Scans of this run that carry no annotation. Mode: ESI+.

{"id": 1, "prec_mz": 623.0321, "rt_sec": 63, "peak_list": [[540.005, 100.00], [623.032, 94.03], [477.988, 36.71], [558.017, 32.17], [393.970, 21.80], [475.993, 20.28], [455.988, 19.81], [413.977, 15.75], [415.971, 13.40], [541.010, 10.89], [331.953, 10.68], [351.960, 9.35], [457.984, 6.54], [289.943, 6.28], [353.953, 5.59], [373.964, 4.78], [478.983, 4.64], [559.023, 4.63]]}

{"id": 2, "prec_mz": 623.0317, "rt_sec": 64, "peak_list": [[540.005, 100.00], [623.032, 95.42], [477.988, 39.96], [558.017, 31.78], [475.993, 23.04], [393.970, 21.16], [455.986, 20.16], [415.972, 14.94], [413.976, 14.67], [331.953, 12.55], [541.009, 12.15], [351.959, 8.18], [457.983, 7.32], [289.943, 6.22], [478.986, 5.18], [353.955, 5.07], [291.938, 4.73], [395.964, 4.47]]}

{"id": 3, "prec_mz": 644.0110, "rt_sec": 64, "peak_list": [[644.016, 100.00], [602.021, 56.45], [518.005, 12.29], [604.038, 11.12], [582.002, 9.11], [521.996, 8.05], [191.958, 7.73], [235.094, 7.73], [125.994, 7.31], [228.977, 7.20], [256.002, 7.10], [478.003, 6.78], [565.884, 6.57], [460.242, 5.93], [331.941, 5.83], [603.020, 5.72], [351.962, 5.62], [254.870, 5.51]]}

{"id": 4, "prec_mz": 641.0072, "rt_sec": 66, "peak_list": [[602.025, 100.00], [603.040, 13.10], [518.001, 12.99], [540.013, 8.63], [604.022, 8.00], [507.181, 7.28], [303.112, 7.17], [582.009, 6.96], [605.043, 6.96], [583.019, 6.86], [350.692, 6.65], [622.030, 6.55], [209.048, 6.45], [194.116, 5.72], [136.079, 5.61], [637.970, 5.61]]}

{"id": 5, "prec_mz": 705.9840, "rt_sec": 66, "peak_list": [[644.008, 100.00], [602.021, 51.51], [705.982, 35.62], [645.018, 16.38], [522.003, 10.63], [643.930, 8.53], [685.966, 8.53], [622.037, 8.33], [603.043, 8.04], [123.999, 7.37], [389.063, 6.61], [364.949, 6.51], [582.052, 6.51], [702.825, 6.32], [455.978, 6.03], [562.019, 5.75], [633.005, 5.65], [284.960, 5.55]]}

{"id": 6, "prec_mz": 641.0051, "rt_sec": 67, "peak_list": [[602.025, 100.00], [603.028, 31.10], [640.998, 22.92], [474.811, 12.99], [456.965, 12.12], [539.999, 11.82], [455.985, 11.54], [604.036, 10.07], [110.080, 9.49], [280.953, 9.34], [352.013, 9.34], [274.919, 8.61], [266.988, 7.74]]}

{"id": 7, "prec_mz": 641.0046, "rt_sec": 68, "peak_list": [[602.022, 100.00], [641.003, 30.25], [603.032, 29.03], [518.015, 16.08], [582.003, 14.73], [478.965, 10.49], [601.951, 9.15], [247.046, 8.93], [425.816, 8.15], [314.937, 7.81], [290.034, 7.37], [477.993, 7.37], [375.101, 7.26], [519.009, 7.14], [233.079, 6.81], [236.014, 6.48], [410.856, 6.36], [456.001, 6.03]]}

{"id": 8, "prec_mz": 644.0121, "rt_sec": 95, "peak_list": [[644.005, 100.00], [602.021, 59.18], [518.011, 10.41], [537.989, 9.40], [582.016, 9.40], [443.037, 7.01], [622.036, 6.92], [637.945, 6.92], [232.995, 6.82], [349.960, 6.82], [138.999, 6.36], [603.025, 6.36], [331.958, 6.27], [206.975, 6.17], [517.957, 5.99], [347.993, 5.81], [354.960, 5.62], [295.130, 5.44]]}

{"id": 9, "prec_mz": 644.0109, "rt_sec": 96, "peak_list": [[644.016, 100.00], [602.026, 62.84], [603.050, 16.35], [582.013, 11.72], [601.978, 10.17], [619.971, 8.54], [165.028, 7.90], [562.015, 7.81], [254.105, 7.09], [518.004, 6.72], [407.030, 5.99], [393.974, 5.63], [287.956, 5.54], [538.004, 5.54], [455.980, 5.36], [283.091, 5.27], [641.015, 5.27], [322.035, 5.09]]}

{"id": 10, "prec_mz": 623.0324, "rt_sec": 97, "peak_list": [[623.032, 100.00], [540.005, 99.91], [477.988, 38.75], [558.016, 32.00], [393.969, 23.36], [475.991, 21.65], [455.987, 18.44], [413.975, 14.11], [415.970, 13.74], [331.953, 11.21], [541.007, 10.85], [351.958, 8.37], [289.943, 6.85], [457.983, 6.45], [353.954, 5.33], [478.987, 4.94], [395.965, 4.60], [269.937, 4.42]]}

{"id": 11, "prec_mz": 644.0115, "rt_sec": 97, "peak_list": [[644.012, 100.00], [602.024, 70.46], [455.983, 11.59], [604.028, 9.48], [518.004, 9.17], [231.101, 7.66], [637.987, 7.46], [331.015, 7.06], [538.004, 6.85], [582.028, 6.65], [641.001, 6.45], [489.077, 5.44], [475.981, 5.34], [549.543, 5.34], [457.022, 5.24], [540.025, 5.24]]}

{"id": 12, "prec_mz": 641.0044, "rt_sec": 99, "peak_list": [[602.022, 100.00], [641.003, 30.98], [603.016, 14.94], [310.982, 5.91], [403.347, 4.59], [269.939, 4.30], [440.200, 4.08], [486.939, 4.08], [541.901, 4.01], [212.069, 3.94], [351.163, 3.94], [289.107, 3.86], [408.951, 3.86]]}

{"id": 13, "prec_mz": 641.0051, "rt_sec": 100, "peak_list": [[602.027, 100.00], [603.032, 22.80], [641.007, 22.14], [582.019, 13.44], [622.022, 9.46], [250.937, 6.91], [538.010, 6.43], [413.207, 5.68], [487.039, 5.49], [455.987, 5.20], [238.142, 5.11], [474.013, 5.01]]}

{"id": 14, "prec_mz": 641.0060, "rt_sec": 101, "peak_list": [[602.022, 100.00], [641.005, 22.88], [603.020, 22.42], [604.023, 8.43], [467.489, 7.53], [539.997, 6.19], [561.001, 6.01], [435.061, 5.65], [601.873, 5.20], [331.956, 5.02], [637.978, 4.93], [330.102, 4.84], [428.964, 4.84], [582.049, 4.84], [415.959, 4.75]]}

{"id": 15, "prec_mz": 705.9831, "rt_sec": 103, "peak_list": [[644.008, 100.00], [705.987, 86.96], [602.023, 59.72], [645.019, 20.83], [685.972, 15.70], [603.032, 13.33], [582.029, 12.54], [646.003, 9.08], [665.969, 8.00], [622.041, 7.70], [581.970, 6.91], [697.984, 6.91], [535.959, 6.81], [298.922, 6.71], [335.106, 6.62], [393.960, 6.51], [619.956, 6.02], [658.960, 6.02]]}

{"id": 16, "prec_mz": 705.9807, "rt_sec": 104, "peak_list": [[644.008, 100.00], [602.021, 77.10], [705.971, 37.43], [645.010, 21.09], [643.953, 14.60], [562.015, 13.28], [603.019, 13.28], [685.984, 10.75], [622.021, 9.74], [467.931, 8.01], [582.025, 7.40], [427.992, 7.20], [421.069, 7.00], [385.070, 6.70], [640.979, 6.59], [659.953, 6.59], [422.938, 6.39], [542.001, 6.09]]}

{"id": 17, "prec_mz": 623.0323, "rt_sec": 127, "peak_list": [[540.006, 100.00], [623.033, 95.41], [477.989, 39.66], [558.015, 35.24], [393.970, 22.56], [475.994, 22.12], [455.987, 20.17], [415.972, 13.54], [413.976, 13.44], [331.953, 12.18], [541.010, 11.53], [351.960, 8.33], [457.982, 7.77], [289.944, 6.81], [353.956, 5.10], [287.948, 4.87], [373.964, 4.78], [290.928, 4.74]]}

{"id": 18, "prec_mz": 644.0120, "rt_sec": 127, "peak_list": [[644.019, 100.00], [602.027, 42.53], [603.039, 9.33], [540.016, 6.73], [168.016, 4.95], [457.974, 4.95], [403.078, 4.89], [604.025, 4.82], [367.104, 4.51], [359.019, 4.44], [285.252, 4.19], [562.011, 4.13], [435.983, 4.00], [617.970, 4.00], [563.012, 3.87], [635.985, 3.49], [244.105, 3.43], [582.034, 3.43]]}

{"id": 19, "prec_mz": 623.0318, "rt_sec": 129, "peak_list": [[540.006, 100.00], [623.032, 97.57], [477.989, 41.13], [558.017, 35.73], [475.994, 23.14], [393.970, 21.58], [455.986, 20.26], [415.972, 14.85], [413.976, 14.47], [541.008, 13.29], [331.953, 12.22], [351.959, 8.82], [289.944, 6.95], [457.983, 6.94], [353.956, 5.45], [395.966, 5.03], [478.990, 4.87], [373.962, 4.70]]}

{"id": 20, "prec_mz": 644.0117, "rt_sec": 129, "peak_list": [[644.011, 100.00], [602.018, 79.05], [603.034, 17.94], [582.023, 12.19], [389.044, 9.98], [562.006, 9.17], [604.037, 8.67], [518.006, 7.16], [521.993, 7.06], [617.984, 7.06], [371.035, 6.56], [447.031, 6.56], [541.983, 6.56], [638.964, 6.56], [331.945, 6.25], [291.010, 6.15], [455.987, 6.15], [312.000, 6.05]]}

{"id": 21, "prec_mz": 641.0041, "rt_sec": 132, "peak_list": [[602.025, 100.00], [641.013, 19.02], [518.011, 14.55], [603.027, 11.29], [584.021, 8.03], [542.011, 7.73], [582.015, 7.65], [633.508, 6.97], [455.989, 6.74], [601.947, 6.67], [562.018, 5.91], [637.984, 5.83], [501.984, 5.68], [622.043, 5.61], [628.664, 5.15], [583.016, 5.00], [404.157, 4.93], [378.082, 4.54]]}

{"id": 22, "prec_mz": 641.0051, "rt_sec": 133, "peak_list": [[602.026, 100.00], [641.000, 20.07], [603.025, 19.48], [540.017, 13.29], [305.889, 6.77], [323.144, 6.52], [481.967, 5.78], [183.955, 5.45], [295.053, 5.45], [393.974, 5.37], [358.069, 5.29], [337.196, 5.04], [372.876, 4.79], [256.065, 4.62], [478.979, 4.54], [520.064, 4.54], [579.139, 4.54], [274.147, 4.46]]}

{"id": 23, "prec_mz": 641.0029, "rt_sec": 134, "peak_list": [[602.022, 100.00], [641.003, 17.33], [603.027, 16.04], [622.028, 8.76], [562.010, 5.98], [329.995, 4.61], [541.000, 4.35], [582.053, 4.35], [583.046, 4.03], [313.056, 3.96], [402.248, 3.90], [561.082, 3.90], [355.099, 3.83], [477.990, 3.83], [351.092, 3.77], [407.056, 3.77], [472.905, 3.77], [383.059, 3.64]]}

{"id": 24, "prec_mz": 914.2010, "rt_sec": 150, "peak_list": [[293.172, 100.00], [644.009, 30.59], [291.155, 17.13], [294.181, 16.20], [295.073, 6.97], [622.014, 5.52], [645.005, 3.80], [293.104, 3.13], [358.142, 2.82], [223.146, 2.78], [296.084, 2.65], [394.959, 2.56], [291.121, 2.52], [292.148, 2.52], [287.047, 2.47], [457.011, 2.47], [303.138, 2.43], [322.031, 2.43]]}

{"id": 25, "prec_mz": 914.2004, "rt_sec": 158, "peak_list": [[293.173, 100.00], [294.176, 25.68], [644.020, 14.33], [291.159, 12.09], [295.155, 4.12], [257.034, 3.85], [295.186, 3.57], [607.106, 3.53], [200.068, 2.87], [223.112, 2.67], [250.897, 2.55], [289.154, 2.47], [504.954, 2.47], [269.090, 2.36], [309.175, 2.32], [740.934, 2.28], [287.006, 2.20], [594.082, 2.12]]}

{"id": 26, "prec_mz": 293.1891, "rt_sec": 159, "peak_list": [[202.108, 100.00], [145.052, 28.56], [123.121, 27.10], [102.098, 18.68], [203.119, 8.94], [162.079, 6.39], [284.190, 6.10], [228.124, 5.39], [95.091, 5.18], [291.116, 4.22], [269.068, 4.14], [232.119, 3.38], [275.152, 3.30], [184.093, 3.26], [217.081, 2.97], [222.134, 2.97], [129.110, 2.84], [231.049, 2.84]]}

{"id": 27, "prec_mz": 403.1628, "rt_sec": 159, "peak_list": [[220.098, 100.00], [221.099, 26.66], [224.059, 18.27], [166.052, 17.97], [192.067, 14.00], [298.094, 10.42], [220.064, 7.62], [133.089, 7.54], [255.070, 7.00], [199.152, 6.92], [283.081, 6.69], [144.095, 6.53], [236.115, 6.30], [291.174, 6.30], [129.073, 6.22], [215.099, 6.14], [254.842, 5.99], [274.076, 5.60]]}

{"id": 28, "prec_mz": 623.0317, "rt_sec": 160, "peak_list": [[540.006, 100.00], [623.033, 89.44], [477.988, 39.54], [558.018, 35.19], [475.994, 24.15], [393.970, 22.76], [455.986, 18.74], [413.977, 16.14], [415.971, 14.35], [331.952, 12.25], [541.009, 11.23], [351.959, 9.05], [289.943, 7.15], [457.983, 6.50], [478.987, 4.85], [290.928, 4.68], [287.947, 4.67], [373.964, 4.58]]}

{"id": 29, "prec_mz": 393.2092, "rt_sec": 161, "peak_list": [[393.210, 100.00], [220.096, 10.22], [239.058, 6.32], [190.054, 3.65], [240.064, 3.53], [167.032, 2.55], [178.046, 2.55], [164.111, 2.43], [335.232, 2.40], [222.039, 2.35], [120.089, 2.29], [123.044, 2.23], [132.108, 2.11], [149.029, 2.09], [219.111, 2.06], [148.058, 2.03], [158.106, 2.03], [255.047, 2.03]]}

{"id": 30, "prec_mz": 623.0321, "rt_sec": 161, "peak_list": [[540.007, 100.00], [623.033, 93.90], [477.990, 41.91], [558.017, 33.53], [475.994, 24.62], [393.971, 22.90], [455.987, 20.33], [413.975, 16.11], [415.973, 14.62], [541.007, 12.64], [331.954, 12.46], [351.960, 10.25], [457.985, 7.53], [289.944, 7.04], [287.948, 4.91], [353.956, 4.84], [373.963, 4.52], [333.949, 4.28]]}

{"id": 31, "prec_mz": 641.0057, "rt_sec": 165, "peak_list": [[602.018, 100.00], [603.038, 11.72], [604.039, 11.25], [477.980, 9.66], [581.998, 8.72], [533.081, 7.32], [311.150, 6.66], [325.161, 6.38], [213.130, 6.19], [275.023, 6.19], [527.983, 6.10], [457.223, 6.00], [153.939, 5.82], [294.178, 5.82], [124.051, 5.63], [601.950, 5.63], [375.165, 5.54], [537.972, 5.54]]}

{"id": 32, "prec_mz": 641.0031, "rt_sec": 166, "peak_list": [[602.020, 100.00], [603.023, 19.30], [293.177, 16.92], [540.011, 10.22], [213.123, 9.43], [356.127, 7.67], [178.054, 6.34], [353.156, 6.34], [239.155, 6.26], [376.154, 6.26], [380.127, 6.17], [637.968, 6.17], [255.981, 5.81], [158.086, 5.73], [148.067, 5.46], [411.073, 5.37], [483.701, 5.37], [364.078, 5.20]]}

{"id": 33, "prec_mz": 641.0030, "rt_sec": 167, "peak_list": [[602.022, 100.00], [603.026, 14.70], [213.123, 12.76], [640.995, 11.74], [422.115, 7.68], [231.096, 7.35], [293.170, 6.84], [490.214, 6.51], [324.132, 6.34], [278.062, 6.25], [193.095, 5.83], [540.010, 5.74], [610.284, 5.58], [309.133, 5.40], [315.069, 5.24], [400.034, 5.24], [338.988, 5.15], [177.121, 5.07]]}

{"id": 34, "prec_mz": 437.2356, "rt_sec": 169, "peak_list": [[437.234, 100.00], [213.126, 34.20], [199.185, 4.74], [116.075, 2.63], [214.130, 2.61], [347.095, 1.96], [120.088, 1.91], [303.092, 1.66], [147.081, 1.51], [189.138, 1.49], [220.098, 1.40], [215.070, 1.35], [266.110, 1.35], [189.066, 1.31], [169.066, 1.28], [212.063, 1.26], [197.097, 1.24], [231.051, 1.24]]}

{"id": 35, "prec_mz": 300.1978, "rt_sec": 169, "peak_list": [[202.107, 100.00], [216.122, 59.18], [245.152, 43.55], [144.102, 24.34], [123.119, 21.04], [231.054, 18.40], [159.070, 15.98], [249.068, 13.78], [116.110, 13.49], [143.095, 13.49], [145.052, 12.24], [246.153, 12.17], [281.134, 11.88], [189.051, 10.19], [189.101, 8.06], [247.094, 7.40], [239.079, 7.11], [283.106, 6.96]]}

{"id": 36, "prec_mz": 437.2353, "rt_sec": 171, "peak_list": [[437.234, 100.00], [213.125, 24.89], [199.181, 1.49], [116.075, 1.43], [120.082, 0.96], [227.179, 0.93], [230.081, 0.79], [265.145, 0.71], [214.126, 0.69], [267.140, 0.69], [134.066, 0.62], [238.084, 0.56], [253.120, 0.56], [169.100, 0.52], [252.064, 0.52]]}

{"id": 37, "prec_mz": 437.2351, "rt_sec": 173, "peak_list": [[213.126, 100.00], [437.235, 87.65], [116.075, 15.97], [199.182, 15.56], [214.128, 9.08], [151.044, 6.41], [271.136, 5.92], [115.083, 5.25], [120.085, 5.03], [239.096, 4.98], [196.082, 4.45], [249.062, 4.32], [164.049, 4.05], [119.088, 3.83], [220.099, 3.83], [171.109, 3.74], [205.038, 3.56], [181.054, 3.52]]}

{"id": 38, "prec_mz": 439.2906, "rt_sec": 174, "peak_list": [[213.125, 100.00], [116.074, 15.08], [214.127, 12.11], [437.233, 7.57], [199.183, 6.48], [357.182, 4.17], [126.059, 3.77], [418.658, 2.80], [235.096, 2.77], [305.085, 2.77], [274.034, 2.60], [186.097, 2.57], [227.174, 2.57], [313.078, 2.57], [135.083, 2.46], [240.072, 2.46], [289.014, 2.34], [266.081, 2.29]]}

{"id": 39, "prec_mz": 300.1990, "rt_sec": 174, "peak_list": [[202.110, 100.00], [216.123, 75.68], [123.120, 53.86], [102.097, 42.24], [256.191, 39.21], [159.068, 28.98], [238.181, 21.29], [245.152, 19.89], [143.120, 14.92], [128.109, 11.98], [203.110, 11.49], [184.101, 10.64], [200.146, 9.88], [140.146, 9.31], [145.057, 9.17], [243.140, 8.89], [177.093, 8.61], [124.132, 8.19]]}

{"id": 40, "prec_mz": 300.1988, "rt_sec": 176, "peak_list": [[202.108, 100.00], [216.124, 83.69], [123.121, 31.30], [256.192, 31.13], [102.095, 24.05], [159.066, 16.60], [239.090, 12.49], [238.185, 12.07], [145.053, 11.79], [217.131, 9.81], [149.061, 8.86], [99.050, 8.20], [193.145, 8.15], [128.110, 8.06], [115.046, 5.99], [245.144, 5.33], [215.095, 5.23], [169.092, 5.14]]}

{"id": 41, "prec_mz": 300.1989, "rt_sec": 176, "peak_list": [[202.108, 100.00], [216.126, 89.94], [102.097, 69.78], [123.121, 41.24], [256.189, 32.06], [159.067, 28.76], [217.129, 16.60], [145.051, 16.05], [187.149, 14.67], [103.101, 13.90], [239.091, 13.53], [245.151, 11.93], [203.115, 9.78], [128.110, 9.45], [149.063, 9.23], [167.057, 8.63], [284.181, 7.53], [283.049, 6.87]]}

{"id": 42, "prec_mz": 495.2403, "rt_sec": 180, "peak_list": [[495.244, 100.00], [437.232, 26.61], [213.122, 16.08], [438.241, 8.16], [171.101, 7.56], [214.121, 6.11], [247.047, 5.87], [313.065, 5.80], [234.056, 5.62], [443.245, 5.20], [323.218, 5.02], [145.109, 4.65], [144.106, 4.53], [342.146, 4.41], [161.099, 4.35], [178.070, 4.35], [258.962, 4.35], [105.075, 4.23]]}

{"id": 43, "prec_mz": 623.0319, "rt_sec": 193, "peak_list": [[623.031, 100.00], [540.005, 92.63], [477.988, 35.88], [558.015, 30.62], [475.992, 20.73], [455.985, 18.65], [393.969, 17.88], [541.007, 13.23], [413.975, 12.71], [415.971, 11.38], [331.953, 11.09], [351.959, 6.60], [457.983, 5.46], [289.943, 5.01], [290.924, 4.72], [353.954, 4.42], [287.946, 4.38], [478.986, 4.20]]}

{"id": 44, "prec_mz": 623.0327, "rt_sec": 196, "peak_list": [[540.006, 100.00], [623.033, 96.13], [477.988, 38.29], [558.016, 33.28], [475.993, 22.56], [393.970, 20.64], [455.985, 17.44], [415.973, 14.40], [413.976, 14.31], [541.007, 11.52], [331.954, 10.93], [351.957, 8.17], [289.943, 6.84], [457.982, 6.45], [373.965, 4.06], [478.984, 4.01], [291.939, 3.98], [559.019, 3.95]]}

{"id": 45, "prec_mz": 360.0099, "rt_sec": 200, "peak_list": [[251.080, 100.00], [277.101, 88.17], [283.168, 74.15], [321.121, 73.03], [237.130, 67.96], [133.089, 58.42], [179.077, 57.84], [245.074, 57.30], [233.075, 55.60], [199.187, 55.06], [227.045, 50.54], [319.112, 50.54], [217.124, 46.06], [125.067, 45.50], [347.129, 44.94], [216.101, 43.82], [256.068, 43.26], [199.157, 42.14]]}

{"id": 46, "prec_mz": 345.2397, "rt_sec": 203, "peak_list": [[114.132, 100.00], [233.166, 21.31], [175.119, 21.07], [120.087, 17.13], [288.202, 13.78], [261.161, 11.18], [185.102, 8.33], [263.084, 5.91], [114.096, 5.78], [271.177, 5.74], [262.162, 5.57], [142.091, 4.40], [227.173, 3.89], [209.128, 3.77], [137.099, 3.73], [133.104, 3.60], [109.109, 3.27], [191.069, 3.27]]}

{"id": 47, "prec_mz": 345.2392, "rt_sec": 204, "peak_list": [[114.133, 100.00], [120.085, 22.57], [175.120, 21.44], [233.167, 19.60], [288.204, 15.82], [185.106, 11.97], [271.178, 9.32], [115.135, 8.43], [261.158, 7.98], [289.203, 6.26], [121.091, 5.54], [213.065, 4.40], [234.172, 4.27], [114.109, 4.23], [145.057, 4.03], [139.112, 3.92], [305.044, 3.30], [126.065, 3.10]]}

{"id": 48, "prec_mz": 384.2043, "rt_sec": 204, "peak_list": [[384.207, 100.00], [224.141, 56.45], [123.123, 50.00], [207.137, 50.00], [215.136, 39.45], [205.125, 37.08], [145.102, 36.06], [273.173, 34.69], [331.206, 34.69], [202.111, 33.33], [107.060, 31.98], [227.096, 31.30], [325.157, 30.62], [382.193, 30.62], [253.121, 28.56], [353.077, 27.54], [271.096, 26.54], [139.075, 26.20]]}

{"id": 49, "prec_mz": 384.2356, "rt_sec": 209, "peak_list": [[205.132, 100.00], [183.151, 26.07], [178.122, 22.47], [156.140, 12.52], [157.144, 2.36], [196.132, 2.33], [184.155, 2.30]]}

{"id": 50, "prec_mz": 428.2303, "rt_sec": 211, "peak_list": [[428.234, 100.00], [177.115, 29.91], [221.138, 17.87], [123.120, 14.14], [425.724, 13.78], [216.125, 12.96], [251.083, 12.38], [267.114, 12.38], [213.125, 11.45], [250.097, 11.45], [426.234, 11.10], [295.106, 10.52], [178.117, 10.28], [309.100, 10.05], [168.863, 9.81], [372.088, 9.70], [285.116, 9.46], [222.080, 9.23]]}

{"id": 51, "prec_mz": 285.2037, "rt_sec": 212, "peak_list": [[285.203, 100.00], [229.074, 14.42], [105.076, 10.53], [185.070, 9.96], [255.071, 8.64], [95.095, 8.16], [256.237, 8.06], [98.064, 7.12], [167.070, 6.93], [184.135, 6.93], [243.083, 6.83], [197.143, 6.74], [175.153, 6.64], [130.082, 6.35], [207.087, 6.26], [219.099, 6.26], [229.159, 6.26], [262.073, 6.26]]}

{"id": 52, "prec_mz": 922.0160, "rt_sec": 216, "peak_list": [[922.013, 100.00], [419.149, 3.02], [401.166, 2.86], [622.032, 2.73], [257.068, 2.34], [468.150, 2.28], [264.133, 2.07], [273.088, 1.97], [319.071, 1.94], [413.155, 1.94], [358.061, 1.89], [178.114, 1.86], [392.209, 1.86], [632.279, 1.84], [435.258, 1.81], [399.177, 1.79], [445.982, 1.73], [289.109, 1.71]]}

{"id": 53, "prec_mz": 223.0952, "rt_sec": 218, "peak_list": [[150.095, 100.00], [195.093, 89.36], [196.088, 30.05], [152.108, 29.52], [194.088, 28.42], [137.118, 19.95], [185.095, 19.13], [120.083, 18.85], [98.103, 18.31], [155.983, 17.76], [149.105, 17.48], [212.967, 16.94], [121.996, 16.13], [161.102, 15.58], [179.106, 15.58], [105.079, 15.30], [172.995, 14.76], [214.168, 14.76]]}

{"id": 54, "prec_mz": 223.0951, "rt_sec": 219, "peak_list": [[195.088, 100.00], [150.094, 60.60], [194.082, 49.07], [152.114, 37.55], [111.047, 19.81], [124.081, 19.58], [124.995, 19.58], [203.061, 16.59], [121.032, 16.13], [186.056, 15.44], [211.039, 15.44], [158.004, 15.21], [101.027, 14.75], [160.115, 14.05], [121.066, 13.13], [179.060, 12.90], [217.077, 12.90], [151.097, 12.45]]}

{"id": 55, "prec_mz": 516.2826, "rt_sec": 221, "peak_list": [[516.288, 100.00], [177.116, 33.33], [133.090, 22.14], [513.281, 19.25], [283.176, 12.71], [199.108, 11.83], [353.240, 10.38], [514.278, 9.73], [221.138, 9.66], [144.076, 8.57], [233.073, 8.21], [473.239, 8.06], [137.065, 7.92], [513.773, 7.84], [457.108, 7.34], [348.099, 7.26], [496.296, 7.26], [166.091, 7.12]]}

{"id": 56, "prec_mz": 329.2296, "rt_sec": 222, "peak_list": [[329.229, 100.00], [184.170, 13.83], [231.138, 5.54], [168.140, 4.83], [161.100, 4.56], [202.111, 4.39], [121.104, 4.34], [133.100, 4.18], [296.170, 3.91], [199.155, 3.80], [131.052, 3.74], [155.114, 3.69], [263.022, 3.69], [174.038, 3.63], [145.112, 3.58], [243.144, 3.58], [272.061, 3.58], [197.109, 3.53]]}

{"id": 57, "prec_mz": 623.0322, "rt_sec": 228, "peak_list": [[540.005, 100.00], [623.032, 88.93], [477.989, 40.15], [558.017, 34.20], [475.993, 24.47], [393.969, 22.88], [455.986, 19.27], [413.976, 15.59], [415.971, 15.18], [331.954, 12.62], [541.009, 11.03], [351.959, 8.88], [457.981, 6.68], [289.944, 6.34], [353.954, 5.36], [290.928, 4.53], [333.948, 4.31], [478.986, 4.30]]}

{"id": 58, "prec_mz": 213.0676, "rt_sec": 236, "peak_list": [[185.073, 100.00], [213.065, 89.99], [186.056, 74.22], [107.092, 11.63], [117.059, 10.41], [158.066, 9.56], [109.073, 8.65], [144.070, 5.51], [107.051, 5.36], [159.065, 5.36], [174.104, 5.05], [191.064, 5.05], [155.068, 4.90], [172.072, 4.74], [118.067, 4.59], [144.047, 4.59], [211.086, 4.51], [123.084, 4.44]]}

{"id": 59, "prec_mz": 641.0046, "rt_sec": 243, "peak_list": [[602.022, 100.00], [622.025, 41.58], [546.223, 29.59], [603.022, 15.58], [473.111, 14.95], [175.103, 14.79], [252.113, 13.71], [190.060, 12.93], [641.005, 12.93], [145.098, 12.62], [354.240, 12.46], [387.087, 12.46], [557.208, 12.46], [115.081, 11.99], [263.141, 11.99], [137.028, 11.37], [284.049, 11.37], [436.272, 11.37]]}

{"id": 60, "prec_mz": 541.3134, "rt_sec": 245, "peak_list": [[541.311, 100.00], [539.297, 5.88], [195.073, 4.03], [166.089, 3.43], [399.184, 3.39], [289.095, 3.24], [324.239, 3.05], [167.076, 3.02], [131.073, 2.90], [525.299, 2.90], [229.114, 2.83], [284.113, 2.83], [397.193, 2.71], [131.087, 2.68], [202.158, 2.68], [305.049, 2.68], [211.081, 2.64], [218.135, 2.64]]}

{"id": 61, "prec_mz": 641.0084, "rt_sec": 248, "peak_list": [[602.021, 100.00], [373.130, 14.87], [562.003, 12.27], [356.157, 11.54], [160.000, 11.40], [543.748, 11.11], [603.279, 10.82], [402.165, 10.68], [177.091, 10.53], [301.174, 10.53], [638.200, 10.25], [589.638, 9.81], [416.090, 9.67], [235.096, 9.52], [245.136, 9.52], [393.145, 9.52], [464.235, 9.52], [621.288, 9.52]]}

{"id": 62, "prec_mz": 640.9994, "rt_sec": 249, "peak_list": [[602.021, 100.00], [641.005, 50.34], [622.022, 38.75], [562.013, 24.60], [639.279, 21.35], [135.117, 18.80], [281.131, 17.87], [401.175, 17.41], [631.000, 16.94], [298.132, 16.71], [339.255, 16.71], [582.019, 16.00], [576.227, 15.54], [336.147, 15.08], [487.561, 15.08], [177.044, 14.61], [287.196, 14.61], [317.081, 14.61]]}

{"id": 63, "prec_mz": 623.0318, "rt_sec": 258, "peak_list": [[540.005, 100.00], [623.032, 93.79], [477.989, 36.29], [558.016, 34.05], [475.991, 22.32], [393.969, 21.24], [455.985, 17.40], [413.976, 13.85], [415.970, 13.41], [331.953, 11.61], [541.008, 11.04], [351.960, 7.96], [289.944, 7.05], [457.982, 6.89], [287.947, 5.15], [373.963, 4.90], [478.984, 4.66], [353.954, 4.54]]}

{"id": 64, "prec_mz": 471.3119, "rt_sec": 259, "peak_list": [[469.294, 100.00], [185.136, 29.49], [233.153, 24.90], [159.122, 22.90], [173.139, 22.40], [304.059, 21.40], [189.132, 19.20], [133.105, 16.50], [121.104, 16.20], [313.212, 15.80], [237.158, 15.41], [175.146, 14.10], [163.120, 13.70], [123.121, 13.60], [107.088, 13.20], [185.098, 12.81], [241.200, 12.60], [371.224, 12.60]]}

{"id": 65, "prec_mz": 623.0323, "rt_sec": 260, "peak_list": [[540.008, 100.00], [623.034, 96.46], [477.991, 40.75], [558.019, 35.91], [393.971, 24.78], [475.995, 24.55], [455.989, 18.91], [413.978, 15.61], [415.974, 14.93], [541.012, 12.53], [331.954, 11.30], [351.960, 7.93], [289.944, 7.51], [457.985, 6.74], [395.968, 5.11], [353.956, 4.80], [478.991, 4.66], [287.948, 4.61]]}

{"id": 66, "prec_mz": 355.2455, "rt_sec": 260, "peak_list": [[355.243, 100.00], [109.109, 12.52], [184.174, 9.62], [294.250, 9.02], [105.077, 7.98], [164.114, 7.83], [353.226, 7.68], [187.088, 6.93], [173.042, 5.67], [223.148, 5.59], [241.161, 5.52], [191.121, 5.44], [223.120, 5.37], [341.172, 5.37], [201.128, 5.22], [283.118, 4.92], [212.094, 4.85], [134.055, 4.77]]}

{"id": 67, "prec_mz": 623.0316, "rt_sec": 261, "peak_list": [[623.033, 100.00], [540.007, 91.52], [477.988, 33.91], [558.017, 31.64], [475.993, 19.27], [393.970, 19.15], [455.987, 15.22], [541.008, 12.68], [413.976, 12.13], [415.973, 11.59], [331.954, 8.67], [351.958, 6.80], [457.982, 5.99], [289.946, 5.65], [353.956, 4.95], [478.986, 3.80], [559.020, 3.71], [395.966, 3.69]]}

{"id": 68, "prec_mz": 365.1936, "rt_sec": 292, "peak_list": [[207.100, 100.00], [254.048, 24.06], [208.102, 22.52], [277.111, 11.29], [243.137, 6.56], [191.104, 5.69], [319.154, 4.97], [282.172, 4.00], [202.108, 3.96], [205.118, 3.91], [174.122, 3.81], [255.057, 3.81], [307.190, 3.76], [133.078, 3.62], [168.102, 3.62], [195.126, 3.57], [252.208, 3.57], [293.138, 3.47]]}

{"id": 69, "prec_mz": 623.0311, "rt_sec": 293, "peak_list": [[540.006, 100.00], [623.033, 91.02], [477.989, 38.05], [558.018, 33.01], [475.994, 23.72], [393.970, 22.27], [455.986, 19.57], [415.971, 15.51], [413.976, 14.70], [331.953, 12.26], [541.007, 9.57], [351.959, 8.27], [289.944, 7.93], [457.984, 7.58], [559.020, 5.80], [395.965, 5.38], [353.955, 5.33], [287.947, 5.17]]}

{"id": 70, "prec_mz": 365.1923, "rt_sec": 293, "peak_list": [[207.100, 100.00], [254.047, 25.12], [208.106, 19.58], [277.106, 13.40], [261.147, 12.71], [205.080, 11.42], [247.085, 9.67], [131.091, 7.46], [209.079, 6.82], [203.063, 6.29], [195.103, 6.23], [233.064, 6.23], [259.173, 6.12], [128.067, 6.00], [319.053, 5.59], [305.157, 5.48], [211.095, 5.36], [365.196, 5.19]]}

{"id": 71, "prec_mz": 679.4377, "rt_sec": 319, "peak_list": [[335.219, 100.00], [333.203, 23.49], [336.222, 19.58], [207.100, 13.01], [367.207, 9.81], [334.206, 4.64], [337.229, 3.57], [221.115, 2.98], [369.194, 2.11]]}

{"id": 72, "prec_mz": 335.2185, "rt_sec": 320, "peak_list": [[335.217, 100.00], [121.103, 17.42], [225.104, 10.27], [333.199, 9.72], [257.125, 8.53], [317.211, 8.07], [288.093, 7.60], [171.116, 7.42], [173.144, 7.42], [226.020, 7.15], [165.015, 7.06], [95.092, 6.96], [203.063, 6.96], [123.118, 6.60], [223.148, 6.60], [207.086, 6.41], [219.082, 6.41], [333.168, 6.32]]}

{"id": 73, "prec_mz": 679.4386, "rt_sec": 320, "peak_list": [[335.217, 100.00], [263.125, 62.21], [351.212, 57.23], [333.202, 30.44], [207.099, 28.27], [367.209, 18.35], [349.195, 16.64], [264.129, 12.92], [222.121, 12.52], [336.223, 11.24], [194.093, 10.84], [352.218, 7.27], [163.110, 6.90], [369.191, 6.74], [337.237, 6.51], [221.115, 5.88], [259.084, 5.51], [277.146, 5.46]]}

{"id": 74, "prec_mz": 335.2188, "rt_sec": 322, "peak_list": [[335.218, 100.00], [121.034, 24.41], [150.069, 18.63], [167.072, 12.85], [259.046, 12.12], [149.063, 11.72], [241.041, 7.89], [255.099, 7.32], [95.094, 6.84], [161.108, 6.67], [107.090, 6.51], [263.043, 6.26], [306.129, 6.18], [202.105, 5.78], [149.136, 5.45], [218.859, 5.29], [231.131, 5.29], [333.201, 5.29]]}

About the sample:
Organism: Trachymyrmex septentrionalis
Mass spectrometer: impact
Extract: dichloromethane-methanol 2:1
Treatment: Trichoderma sp. JKS1884
Data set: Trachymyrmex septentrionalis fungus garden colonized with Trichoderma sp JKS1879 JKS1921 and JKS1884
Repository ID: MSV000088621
